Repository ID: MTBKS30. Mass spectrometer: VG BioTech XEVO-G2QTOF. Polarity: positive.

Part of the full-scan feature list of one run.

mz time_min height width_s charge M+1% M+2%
111.010 1.41 3.4e1 11 - - -
103.054 2.26 8.7e1 2 - - -
120.080 2.28 1.1e3 2 - - -
166.084 2.29 2.4e2 2 - - -
165.017 3.90 6.0e1 3 - - -
97.030 3.90 4.6e1 2 - - -
303.049 3.91 4.5e3 5 1 13 -
465.104 3.91 3.9e2 4 1 10 -
85.028 3.91 8.9e1 2 - - -
304.052 3.91 7.1e2 2 - - -
91.038 4.13 3.7e1 2 - - -
145.051 4.18 9.8e1 4 - - -
127.040 4.18 1.1e2 2 - - -
287.055 4.19 5.6e3 4 1 16 -
449.097 4.19 1.9e2 5 - - -
289.066 4.19 9.1e1 4 - - -
85.026 4.19 8.5e1 4 - - -
265.151 5.24 1.1e2 3 - - -
239.145 5.25 5.3e1 4 - - -
170.088 5.30 4.2e1 7 - - -
169.085 5.36 3.9e2 6 - - -
125.098 5.36 4.7e1 5 - - -
486.254 5.50 3.2e2 6 - - -
299.166 5.50 7.8e1 5 - - -
583.214 5.51 8.1e2 4 - - -
169.086 5.52 1.5e3 8 1 11 -
503.261 5.52 1.2e3 8 - - -
583.227 5.52 7.1e2 4 - - -
485.253 5.52 5.6e2 5 - - -
467.242 5.52 4.1e2 6 - - -
449.227 5.52 2.2e2 4 - - -
1201.451 5.53 1.8e3 7 1 63 -
1121.497 5.53 5.0e2 3 1 63 20
1103.492 5.53 2.3e2 4 - - -
547.195 5.53 1.5e2 5 - - -
585.214 5.53 1.4e2 7 - - -
1006.522 5.53 9.2e1 6 - - -
1204.425 5.53 9.0e1 3 - - -
565.202 5.55 2.0e2 4 - - -
431.228 5.55 1.5e2 4 - - -
547.210 5.55 1.3e2 4 - - -
549.212 5.75 3.5e2 11 - - -
1171.476 5.77 4.6e2 9 - - -
736.301 5.77 1.0e2 8 - - -
471.261 5.77 8.1e1 10 - - -
169.086 5.78 2.1e3 10 1 12 -
567.227 5.78 2.0e3 10 - - -
1169.469 5.78 1.6e3 10 - - -
469.258 5.78 1.3e3 9 - - -
451.249 5.78 4.1e2 7 - - -
381.132 5.78 2.9e2 8 - - -
531.202 5.78 2.2e2 12 - - -
1089.533 5.78 2.2e2 12 - - -
1170.451 5.87 5.3e2 6 - - -
1171.505 5.87 1.9e2 9 - - -
1151.442 5.87 1.4e2 8 - - -
1054.475 5.87 1.2e2 11 - - -
434.242 5.87 1.0e2 9 - - -
1089.500 5.88 3.8e2 8 - - -
1071.498 5.88 2.1e2 11 - - -
533.216 5.88 4.7e1 8 - - -
1035.461 5.89 6.5e1 3 - - -
903.431 5.89 3.6e1 4 - - -
1054.502 5.90 4.2e1 4 - - -
451.270 5.92 4.6e1 4 - - -
169.089 6.03 1.1e2 4 - - -
551.245 6.22 8.0e1 7 - - -
1040.512 6.23 6.1e1 3 - - -
471.283 6.26 1.7e2 4 - - -
169.079 6.26 1.1e2 4 - - -
169.083 6.67 3.8e1 12 - - -
255.211 6.71 6.2e1 3 - - -
155.085 6.85 4.8e1 7 - - -
169.087 8.00 8.2e1 4 - - -
142.121 11.26 3.9e2 7 - - -
149.929 11.90 1.5e2 7 - - -
106.906 12.04 2.4e1 7 - - -
149.931 12.11 2.3e2 7 - - -
108.904 12.30 5.5e1 7 - - -
97.968 13.05 9.4e1 7 - - -
141.956 13.11 1.2e2 6 - - -
113.965 13.25 4.2e1 2 - - -
100.933 13.80 2.6e1 8 - - -
